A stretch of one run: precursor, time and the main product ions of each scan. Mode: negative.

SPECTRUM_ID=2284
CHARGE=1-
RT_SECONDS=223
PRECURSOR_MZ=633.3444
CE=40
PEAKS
{52.0177, 7}|{61.9870, 100}|{99.8600, 6}|
{193.0040, 5}|{212.8705, 6}|{276.8701, 7}|
{301.7936, 9}

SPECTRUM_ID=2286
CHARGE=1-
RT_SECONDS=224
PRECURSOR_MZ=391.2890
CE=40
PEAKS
{59.0126, 100}|{301.7777, 4}|{331.2675, 2}

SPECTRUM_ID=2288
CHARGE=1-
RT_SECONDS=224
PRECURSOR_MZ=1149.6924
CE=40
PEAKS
{87.0074, 24}|{135.9382, 11}|{162.0196, 10}|
{182.1725, 11}|{216.1260, 12}|{290.0884, 49}|
{301.7851, 29}|{689.0768, 12}|{1149.6926, 100}

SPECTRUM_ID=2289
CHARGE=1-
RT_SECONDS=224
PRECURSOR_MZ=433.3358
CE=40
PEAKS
{59.0126, 100}|{81.9049, 17}|{301.8105, 28}|
{324.9839, 21}

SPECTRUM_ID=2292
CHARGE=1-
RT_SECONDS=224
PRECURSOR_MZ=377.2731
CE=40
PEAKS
{68.0424, 25}|{272.7233, 26}|{301.7790, 100}|
{336.0494, 23}

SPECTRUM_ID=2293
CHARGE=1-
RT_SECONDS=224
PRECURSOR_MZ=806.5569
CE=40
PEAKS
{59.0126, 27}|{89.8919, 24}|{127.8354, 22}|
{251.2036, 18}|{253.2168, 100}|{266.1207, 24}|
{271.2272, 30}|{301.7786, 65}|{732.5217, 57}

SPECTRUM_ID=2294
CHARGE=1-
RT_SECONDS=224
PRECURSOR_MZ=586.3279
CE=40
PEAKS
{50.0917, 11}|{51.5779, 10}|{61.9871, 100}|
{67.6559, 11}|{72.2344, 10}|{84.4331, 10}|
{92.2722, 10}|{117.2739, 13}|{156.7623, 13}|
{260.6496, 10}|{301.7959, 17}

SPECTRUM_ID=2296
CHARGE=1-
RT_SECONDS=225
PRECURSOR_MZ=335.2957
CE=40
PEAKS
{83.0417, 1}|{83.8221, 1}|{228.5866, 1}|
{335.2957, 100}

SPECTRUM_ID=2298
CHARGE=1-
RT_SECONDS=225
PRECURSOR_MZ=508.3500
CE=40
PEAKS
{59.0127, 16}|{61.9872, 100}|{67.9336, 12}|
{80.5486, 13}

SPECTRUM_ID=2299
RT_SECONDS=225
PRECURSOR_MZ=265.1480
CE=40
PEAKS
{93.0062, 3}|{96.9589, 100}|{171.2119, 3}|
{265.1481, 86}

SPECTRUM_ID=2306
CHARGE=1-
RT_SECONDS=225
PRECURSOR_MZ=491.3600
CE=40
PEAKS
{108.9205, 74}|{301.7753, 100}|{301.8072, 92}|
{307.1808, 59}|{356.7834, 63}|{368.8955, 61}

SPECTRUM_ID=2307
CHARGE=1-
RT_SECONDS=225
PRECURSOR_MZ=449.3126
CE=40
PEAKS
{76.9782, 36}|{301.7837, 100}|{336.6511, 33}|
{400.3387, 39}

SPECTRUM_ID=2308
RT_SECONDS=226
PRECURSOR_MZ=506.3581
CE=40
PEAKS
{59.0126, 94}|{78.9578, 97}|{125.8503, 9}|
{140.0100, 16}|{196.0374, 37}|{259.0074, 11}|
{301.7884, 26}|{351.8256, 11}|{506.3614, 100}

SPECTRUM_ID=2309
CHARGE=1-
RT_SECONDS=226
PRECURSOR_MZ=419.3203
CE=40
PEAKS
{59.0128, 100}|{68.0243, 49}|{95.8929, 54}|
{159.9649, 52}|{249.9542, 53}|{301.7962, 81}|
{322.9542, 48}

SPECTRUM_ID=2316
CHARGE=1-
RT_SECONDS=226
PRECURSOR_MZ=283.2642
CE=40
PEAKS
{70.8139, 1}|{283.2643, 100}

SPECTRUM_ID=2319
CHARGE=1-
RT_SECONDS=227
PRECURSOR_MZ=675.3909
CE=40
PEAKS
{61.9870, 100}|{73.8537, 4}|{102.1821, 4}|
{109.5098, 5}|{154.7164, 5}|{228.2058, 6}|
{232.1050, 5}|{235.5910, 5}

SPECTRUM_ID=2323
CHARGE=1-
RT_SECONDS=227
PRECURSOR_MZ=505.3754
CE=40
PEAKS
{58.9064, 3}|{59.0125, 100}|{221.0847, 4}|
{301.7676, 6}|{301.8101, 10}|{360.6680, 4}|
{388.1093, 3}|{388.7270, 3}|{445.3524, 5}

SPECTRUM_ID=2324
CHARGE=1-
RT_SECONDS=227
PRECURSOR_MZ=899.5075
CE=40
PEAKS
{62.9813, 14}|{93.9412, 16}|{209.0227, 17}|
{249.9367, 18}|{279.2333, 98}|{282.7027, 17}|
{301.8017, 26}|{327.2346, 54}|{817.5008, 100}

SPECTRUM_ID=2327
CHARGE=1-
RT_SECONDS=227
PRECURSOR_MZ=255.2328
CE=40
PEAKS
{63.8069, 1}|{255.2329, 100}

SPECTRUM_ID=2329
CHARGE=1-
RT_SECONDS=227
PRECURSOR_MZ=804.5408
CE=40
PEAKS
{78.9579, 81}|{117.9611, 11}|{152.9948, 61}|
{201.8179, 11}|{249.8494, 11}|{253.2183, 22}|
{281.2485, 43}|{299.2588, 100}|{423.8641, 12}|
{435.2526, 40}|{581.7869, 12}|{717.5085, 76}|
{778.2731, 13}|{804.5432, 23}

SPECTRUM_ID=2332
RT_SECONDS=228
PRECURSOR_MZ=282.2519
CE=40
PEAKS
{52.3094, 3}|{59.9075, 2}|{82.7265, 2}|
{93.2869, 2}|{95.4799, 2}|{216.4847, 3}|
{220.4302, 3}|{282.2522, 100}

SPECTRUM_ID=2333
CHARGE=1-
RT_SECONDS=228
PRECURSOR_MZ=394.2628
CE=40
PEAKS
{61.9871, 100}|{78.8785, 15}|{89.9462, 12}|
{116.9502, 13}|{141.0211, 13}|{177.1506, 14}|
{224.0364, 15}|{301.7845, 24}

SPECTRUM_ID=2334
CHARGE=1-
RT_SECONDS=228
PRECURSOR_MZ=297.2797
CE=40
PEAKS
{126.0567, 2}|{183.0115, 15}|{220.0804, 3}|
{297.2790, 100}

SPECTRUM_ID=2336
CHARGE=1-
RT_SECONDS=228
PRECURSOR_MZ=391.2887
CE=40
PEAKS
{59.0125, 100}|{301.7775, 4}

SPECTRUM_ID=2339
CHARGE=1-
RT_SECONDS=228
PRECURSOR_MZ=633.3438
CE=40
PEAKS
{61.9870, 100}|{63.0033, 5}|{83.8787, 5}|
{266.1504, 5}|{301.7900, 9}

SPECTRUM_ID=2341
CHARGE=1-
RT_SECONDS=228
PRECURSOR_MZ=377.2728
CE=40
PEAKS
{63.7402, 20}|{73.3986, 19}|{96.2828, 18}|
{107.4599, 20}|{301.7930, 100}

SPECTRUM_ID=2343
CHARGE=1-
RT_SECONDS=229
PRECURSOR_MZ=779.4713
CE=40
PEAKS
{56.0019, 13}|{78.9580, 54}|{225.1861, 28}|
{241.2178, 21}|{253.2150, 16}|{255.2340, 34}|
{301.7827, 22}|{378.7652, 16}|{779.4788, 100}

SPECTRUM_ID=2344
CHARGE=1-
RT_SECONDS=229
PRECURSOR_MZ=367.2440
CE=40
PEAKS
{56.2397, 51}|{64.1835, 56}|{76.4469, 51}|
{77.6389, 55}|{93.5428, 56}|{301.7957, 100}

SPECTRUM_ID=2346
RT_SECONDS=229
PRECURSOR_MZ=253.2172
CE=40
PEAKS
{90.0437, 1}|{253.2172, 100}

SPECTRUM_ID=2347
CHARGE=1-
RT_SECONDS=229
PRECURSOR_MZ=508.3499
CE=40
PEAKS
{51.0496, 10}|{54.0210, 10}|{59.0126, 12}|
{61.9871, 100}|{86.0221, 10}|{243.9413, 11}|
{295.0367, 11}|{301.7657, 19}|{301.8015, 29}|
{415.8298, 11}

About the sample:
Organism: Homo sapiens
Acquired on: Thermo Q Exactive HF hybrid Orbitrap
Time: 4 days
Material: A549 cells
Strain: A549
Treatment: mock infection (DMEM only)
Dataset: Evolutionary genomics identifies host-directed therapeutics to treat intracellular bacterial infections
